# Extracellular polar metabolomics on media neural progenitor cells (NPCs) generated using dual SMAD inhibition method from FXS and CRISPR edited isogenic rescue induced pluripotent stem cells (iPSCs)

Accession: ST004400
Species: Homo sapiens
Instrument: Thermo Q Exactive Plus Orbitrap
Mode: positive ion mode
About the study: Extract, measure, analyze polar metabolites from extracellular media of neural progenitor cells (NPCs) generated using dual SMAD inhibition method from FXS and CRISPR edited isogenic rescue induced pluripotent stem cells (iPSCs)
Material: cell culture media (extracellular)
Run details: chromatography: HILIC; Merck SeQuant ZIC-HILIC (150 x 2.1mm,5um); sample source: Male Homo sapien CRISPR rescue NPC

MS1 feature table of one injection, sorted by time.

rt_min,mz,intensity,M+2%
15.39,73.077,3.4e4,-
15.42,180.138,5.5e4,-
15.42,194.093,4.1e4,-
15.42,191.081,3.9e4,-
15.42,250.176,3.8e4,-
15.42,197.008,2.8e4,-
15.44,118.083,6.7e4,-
15.44,186.076,4.2e4,-
15.47,120.081,4.1e4,-
15.49,125.060,3.2e4,-
15.49,163.075,3.2e4,-
15.54,209.092,3.4e4,-
15.56,280.162,4.4e4,-
15.56,171.076,4.4e4,-
15.56,122.086,4.0e4,-
15.56,142.134,3.8e4,-
15.56,365.206,3.4e4,-
15.59,74.099,6.5e4,-
15.59,208.133,4.6e4,-
15.61,205.086,4.2e4,-
15.61,316.189,4.1e4,-
15.61,174.149,4.0e4,-
15.61,212.084,3.8e4,-
15.61,340.267,3.8e4,-
15.61,286.237,3.0e4,-
15.66,414.876,6.4e4,-
15.66,126.128,4.8e4,-
15.66,828.421,4.6e4,-
15.66,188.129,4.5e4,-
15.66,147.983,4.5e4,-
15.66,133.133,4.3e4,-
15.66,248.112,4.2e4,-
15.66,828.254,2.9e4,-
15.68,233.914,5.2e4,-
15.68,122.096,5.1e4,-
15.68,194.092,3.9e4,-
15.68,167.106,3.1e4,-
15.71,454.869,4.2e4,-
15.71,250.176,4.2e4,-
15.71,178.134,4.0e4,-
